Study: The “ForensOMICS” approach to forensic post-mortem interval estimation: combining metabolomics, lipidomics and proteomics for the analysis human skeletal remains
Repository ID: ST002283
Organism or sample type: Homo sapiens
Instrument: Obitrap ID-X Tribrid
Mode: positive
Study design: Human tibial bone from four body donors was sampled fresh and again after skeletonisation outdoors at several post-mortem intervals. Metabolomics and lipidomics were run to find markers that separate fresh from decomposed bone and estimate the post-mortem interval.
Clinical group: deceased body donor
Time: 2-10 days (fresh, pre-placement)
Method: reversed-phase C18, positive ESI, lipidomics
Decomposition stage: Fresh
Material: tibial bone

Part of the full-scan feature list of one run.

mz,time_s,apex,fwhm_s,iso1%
606.5112,429,6.3e5,5,-
757.6035,429,6.2e5,9,-
740.5677,429,6.2e5,7,-
698.5577,429,5.6e5,11,-
524.3781,429,5.6e5,4,-
756.6359,429,5.4e5,3,-
1012.8035,430,3.5e6,8,59
742.5771,430,3.0e6,7,51
782.6156,430,2.4e6,8,67
836.6618,430,2.2e6,11,-
1039.8231,430,2.2e6,9,-
995.7597,430,2.1e6,10,-
633.5086,430,2.0e6,6,-
724.5743,430,1.9e6,8,46
670.5274,430,1.8e6,7,47
977.7454,430,1.7e6,10,-
839.6809,430,1.4e6,17,-
785.6345,430,1.4e6,10,-
1009.8123,430,1.3e6,48,-
854.6706,430,1.2e6,13,-
1020.7709,430,1.1e6,10,57
820.6316,430,1.0e6,8,61
984.7462,430,9.9e5,11,-
828.6551,430,8.4e5,6,74
901.7152,430,6.5e5,11,-
1031.7984,430,6.4e5,17,-
831.6339,430,5.9e5,6,-
1046.7881,430,5.8e5,7,-
714.5896,430,5.5e5,4,-
846.6482,430,5.2e5,17,-
523.3776,431,7.3e5,5,-
772.5865,431,6.1e5,6,79
700.6105,431,5.2e5,4,-
734.5956,431,1.1e6,6,58
483.3778,431,5.7e5,26,-
419.3177,431,5.6e5,17,-
984.7269,432,7.4e5,4,-
766.5835,432,6.2e5,8,-
939.6915,432,3.3e6,9,54
864.6936,432,2.6e6,25,-
